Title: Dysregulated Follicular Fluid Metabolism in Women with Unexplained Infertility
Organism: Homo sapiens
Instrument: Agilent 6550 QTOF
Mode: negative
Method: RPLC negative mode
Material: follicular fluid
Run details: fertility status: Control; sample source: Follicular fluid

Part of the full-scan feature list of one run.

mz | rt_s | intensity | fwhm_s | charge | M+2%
224.994 | 10 | 3.3e2 | 6 | - | -
264.985 | 10 | 3.2e2 | 8 | - | -
218.930 | 13 | 6.8e2 | 50 | - | -
236.990 | 13 | 3.1e2 | 8 | - | -
222.840 | 14 | 4.3e2 | 11 | - | -
216.988 | 14 | 4.2e2 | 8 | - | -
133.886 | 14 | 3.9e2 | 13 | - | -
234.932 | 15 | 9.6e2 | 11 | - | -
160.915 | 15 | 6.4e2 | 30 | - | -
127.869 | 15 | 3.2e2 | 9 | - | -
208.902 | 16 | 9.9e2 | 47 | - | -
230.902 | 16 | 7.8e2 | 16 | - | -
186.872 | 16 | 4.2e2 | 8 | - | -
115.919 | 16 | 3.2e2 | 9 | - | -
256.767 | 18 | 6.1e2 | 38 | - | -
135.892 | 18 | 4.8e2 | 13 | - | -
180.990 | 18 | 4.2e2 | 11 | - | -
157.907 | 19 | 5.4e2 | 9 | - | -
260.787 | 19 | 4.3e2 | 11 | - | -
258.997 | 19 | 2.9e2 | 8 | - | -
218.985 | 20 | 4.0e2 | 19 | - | -
176.915 | 20 | 3.5e2 | 14 | - | -
228.989 | 20 | 2.9e2 | 12 | - | -
192.887 | 21 | 6.4e2 | 18 | - | -
258.764 | 21 | 4.3e2 | 18 | - | -
258.920 | 21 | 3.1e2 | 10 | - | -
270.908 | 22 | 8.7e2 | 26 | - | -
254.935 | 22 | 5.0e2 | 28 | - | -
268.798 | 22 | 3.8e2 | 18 | - | -
234.927 | 23 | 8.9e2 | 13 | - | -
168.848 | 23 | 4.9e2 | 8 | - | -
144.945 | 23 | 2.8e2 | 6 | - | -
214.924 | 25 | 5.3e2 | 17 | - | -
136.862 | 26 | 5.8e2 | 17 | - | -
256.819 | 26 | 5.3e2 | 15 | - | -
112.904 | 26 | 4.6e2 | 7 | - | -
190.891 | 26 | 4.4e2 | 25 | - | -
310.881 | 26 | 3.9e2 | 11 | - | -
223.837 | 29 | 1.4e3 | 36 | - | -
158.918 | 29 | 7.4e2 | 32 | - | -
220.844 | 29 | 7.1e2 | 28 | - | -
218.926 | 29 | 4.3e2 | 12 | - | -
216.988 | 29 | 4.2e2 | 14 | - | -
230.899 | 30 | 5.0e2 | 10 | - | -
118.029 | 31 | 4.5e2 | 20 | - | -
171.018 | 31 | 4.0e2 | 9 | - | -
154.947 | 32 | 9.0e2 | 4 | - | -
173.841 | 32 | 5.4e2 | 25 | - | -
286.993 | 33 | 3.0e2 | 5 | - | -
194.928 | 35 | 5.6e2 | 34 | - | -
266.987 | 35 | 4.1e2 | 8 | - | -
253.826 | 35 | 3.5e2 | 14 | - | -
204.825 | 36 | 4.6e2 | 13 | - | -
154.991 | 36 | 3.2e2 | 17 | - | -
264.990 | 36 | 3.1e2 | 9 | - | -
282.975 | 36 | 2.9e2 | 11 | - | -
150.884 | 37 | 7.0e2 | 28 | - | -
204.989 | 37 | 4.6e2 | 33 | - | -
254.986 | 37 | 4.2e2 | 16 | - | -
286.910 | 37 | 3.5e2 | 12 | - | -
311.880 | 37 | 3.3e2 | 6 | - | -
272.904 | 38 | 6.0e2 | 22 | - | -
256.823 | 38 | 5.1e2 | 15 | - | -
218.987 | 38 | 4.3e2 | 28 | - | -
261.811 | 38 | 4.2e2 | 9 | - | -
180.988 | 41 | 6.0e2 | 28 | - | -
192.987 | 41 | 5.7e2 | 49 | - | -
296.997 | 41 | 2.6e2 | 9 | - | -
310.880 | 42 | 5.0e2 | 13 | - | -
144.944 | 42 | 4.5e2 | 13 | - | -
258.817 | 42 | 3.9e2 | 11 | - | -
232.900 | 43 | 6.3e2 | 12 | - | -
217.846 | 43 | 5.4e2 | 14 | - | -
198.951 | 43 | 5.1e2 | 8 | - | -
270.906 | 44 | 1.1e3 | 18 | - | -
198.953 | 44 | 7.3e2 | 51 | - | -
170.943 | 44 | 4.9e2 | 16 | - | -
216.990 | 44 | 3.3e2 | 12 | - | -
286.879 | 44 | 3.0e2 | 12 | - | -
177.846 | 45 | 4.0e2 | 9 | - | -
179.841 | 45 | 3.9e2 | 21 | - | -
141.867 | 45 | 3.5e2 | 10 | - | -
280.982 | 46 | 4.0e2 | 17 | - | -
200.920 | 46 | 3.5e2 | 12 | - | -
232.922 | 47 | 1.0e3 | 13 | - | -
258.819 | 47 | 6.1e2 | 14 | - | -
330.981 | 47 | 4.1e2 | 10 | - | -
228.989 | 47 | 3.4e2 | 14 | - | -
268.911 | 48 | 6.0e2 | 17 | - | -
115.920 | 48 | 5.0e2 | 10 | - | -
358.993 | 48 | 3.0e2 | 7 | - | -
157.906 | 49 | 6.4e2 | 27 | - | -
112.905 | 49 | 5.7e2 | 11 | - | -
286.990 | 49 | 3.4e2 | 13 | - | -
158.951 | 49 | 3.4e2 | 20 | - | -
222.841 | 50 | 5.2e2 | 39 | - | -
212.895 | 50 | 4.2e2 | 10 | - | -
260.786 | 50 | 3.5e2 | 13 | - | -
228.862 | 52 | 3.6e2 | 17 | - | -
234.930 | 53 | 9.0e2 | 17 | - | -
